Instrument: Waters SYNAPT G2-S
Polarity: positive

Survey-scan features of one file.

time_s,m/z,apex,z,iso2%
704,364.335,6.1e2,1,-
704,595.328,2.1e4,1,9
704,503.220,1.4e3,-,-
704,487.247,7.5e2,-,-
705,617.309,4.8e3,1,-
705,497.356,3.4e3,1,11
705,363.331,2.6e3,-,-
705,261.149,7.8e2,-,-
706,445.309,5.9e2,-,-
706,385.312,2.0e3,-,-
706,524.318,7.6e2,-,-
706,296.317,1.1e3,1,-
706,531.270,9.8e2,1,-
707,429.337,2.8e3,-,-
707,280.121,7.1e2,-,-
707,421.358,8.9e2,-,-
707,551.304,5.8e2,-,-
708,567.340,2.6e3,1,15
708,284.354,9.5e2,-,-
708,430.340,9.3e2,-,-
708,547.244,8.9e2,-,-
708,407.356,2.4e3,1,-
708,1048.287,6.4e2,-,-
709,399.378,9.0e2,-,-
709,639.288,5.7e2,-,-
709,424.382,1.2e3,-,-
711,473.361,1.8e3,-,-
711,510.703,1.2e3,-,-
711,575.294,1.1e3,1,-
711,1048.295,5.6e2,-,-
712,611.364,1.2e3,-,-
712,936.557,7.6e2,-,-
712,468.406,2.3e3,-,-
712,503.694,1.7e3,-,-
712,633.279,7.2e2,-,-
712,451.380,9.4e2,-,-
713,512.430,2.1e3,-,-
713,619.316,1.0e3,1,-
713,619.321,9.3e2,1,-
713,517.382,9.7e2,-,-
713,469.409,8.8e2,-,-
714,513.434,5.9e2,-,-
714,517.385,8.8e2,-,-
716,892.530,1.4e3,1,-
716,848.518,9.2e2,-,-
716,579.327,6.7e2,-,-
717,556.454,1.6e3,1,-
717,600.476,9.9e2,-,-
717,503.689,1.4e3,-,-
717,605.559,6.1e2,-,-
717,615.274,5.8e2,-,-
718,600.481,1.0e3,-,-
718,804.488,1.0e3,-,-
718,510.702,9.2e2,-,-
718,341.287,7.2e2,-,-
718,599.299,4.3e3,1,-
718,892.537,1.0e3,-,-
718,644.501,7.2e2,-,-
718,760.465,5.7e2,-,-
718,577.318,1.6e4,1,10
718,848.511,1.2e3,-,-
718,1006.343,9.3e2,-,-
719,615.267,5.9e2,-,-
719,341.114,2.0e3,-,-
719,635.367,5.6e2,-,-
719,323.104,5.8e2,-,-
719,365.157,8.0e2,-,-
719,849.516,7.1e2,-,-
719,1020.360,6.7e2,-,-
721,299.182,7.2e2,-,-
721,805.492,5.8e2,-,-
722,299.185,8.4e2,1,-
722,399.270,3.7e3,-,-
722,1034.368,1.9e3,-,-
722,457.318,5.7e2,-,-
723,517.709,2.6e3,1,-
723,621.343,8.2e2,-,-
723,1006.316,6.4e2,-,-
723,457.324,5.9e2,-,-
723,621.279,5.6e2,-,-
723,335.147,2.5e3,-,-
723,400.273,9.0e2,-,-
723,1036.374,5.9e2,-,-
723,421.250,1.1e3,-,-
723,605.560,7.8e2,-,-
725,579.320,1.3e3,1,-
725,518.211,1.5e3,-,-
725,848.511,1.1e3,-,-
726,1034.369,2.2e3,1,-
726,182.213,1.1e3,-,-
726,268.287,9.6e2,-,-
726,1006.317,5.9e2,-,-
727,400.277,6.7e2,-,-
727,510.701,7.0e2,-,-
727,329.272,6.8e2,-,-
727,304.323,8.7e2,-,-
728,385.198,5.7e2,-,-
728,618.313,5.7e2,-,-
729,1035.379,9.7e2,-,-
730,424.384,6.6e2,-,-
731,600.482,5.9e2,-,-
732,892.534,6.2e2,-,-
733,283.286,6.3e2,-,-
733,473.362,7.8e2,-,-
734,503.689,8.1e2,-,-
734,782.653,5.6e2,-,-
735,413.309,6.8e2,-,-
735,605.560,1.1e3,-,-
735,768.123,8.6e2,-,-
735,421.357,8.6e2,1,-
735,619.319,7.4e2,-,-
735,603.332,7.2e2,-,-
735,407.356,7.1e2,-,-
736,1026.308,6.1e2,-,-
737,600.481,6.6e2,-,-
738,1004.324,2.6e3,-,-
738,892.539,6.0e2,-,-
738,385.199,6.3e2,-,-
739,421.362,6.4e2,-,-
739,517.711,1.6e3,-,-
739,556.458,7.4e2,-,-
739,503.689,7.0e2,-,-
740,599.299,1.7e3,-,-
740,848.510,1.1e3,-,-
740,579.310,7.4e2,-,-
740,596.337,6.9e2,1,-
740,804.486,6.1e2,-,-
741,929.728,5.7e2,-,-
742,182.214,1.1e3,-,-
742,622.802,6.4e2,1,-
743,621.342,6.6e2,1,-
743,600.477,6.2e2,-,-
745,400.275,5.9e2,-,-
747,421.251,5.9e2,-,-
748,928.700,6.6e2,1,-
748,911.721,5.7e2,-,-
748,149.047,1.4e3,-,-
748,473.414,6.2e2,-,-
748,503.688,7.1e2,-,-
749,1005.334,6.9e2,-,-
750,365.299,7.3e2,-,-
750,766.533,5.7e2,-,-
750,909.710,5.6e2,-,-
751,605.619,5.6e2,-,-
752,605.566,8.9e2,-,-
753,929.717,7.2e2,1,-
753,766.529,5.7e2,1,-
753,722.515,5.6e2,-,-
754,332.353,5.9e3,-,-
754,598.347,6.8e2,-,-
754,385.309,7.7e2,-,-
755,503.188,7.6e2,-,-
755,272.282,6.8e2,-,-
755,333.356,1.4e3,-,-
755,722.506,5.6e2,-,-
756,597.343,1.5e3,-,-
756,606.564,7.0e2,-,-
756,590.437,6.6e2,-,-
757,427.321,5.7e2,-,-
757,634.459,8.4e2,-,-
757,149.047,7.8e2,-,-
757,347.337,7.0e2,-,-
757,634.466,6.8e2,-,-
758,283.285,6.8e2,-,-
758,365.298,7.5e2,-,-
760,229.110,9.8e2,-,-
760,546.413,6.8e2,-,-
760,402.378,1.0e3,-,-
760,503.189,6.8e2,-,-
760,268.287,5.8e2,-,-
761,929.727,6.5e2,1,-
762,925.690,6.2e2,1,-
762,766.646,6.8e2,-,-
762,792.664,5.8e2,-,-
763,383.353,7.0e2,-,-
763,766.542,5.9e2,-,-
764,413.342,6.2e2,-,-
764,473.415,6.4e2,-,-
764,502.389,6.2e2,-,-
764,551.346,5.6e2,-,-
765,182.215,8.6e2,-,-
765,595.329,7.1e2,-,-
766,909.698,5.7e2,-,-
766,391.361,1.4e3,-,-
766,531.247,5.9e2,-,-
766,928.713,7.7e2,-,-
767,766.657,1.3e3,-,-
767,631.631,6.8e2,-,-
767,579.333,1.1e3,-,-
768,285.357,3.7e3,-,-
768,283.287,9.0e2,-,-
768,943.706,5.7e2,-,-
768,579.336,1.3e3,1,14
768,911.723,8.6e2,1,50
768,927.708,7.4e2,-,-
768,393.330,5.8e2,-,-
768,577.537,5.7e2,-,-
769,929.710,1.1e3,-,-
769,606.565,6.7e2,-,-
769,595.371,5.7e2,-,-
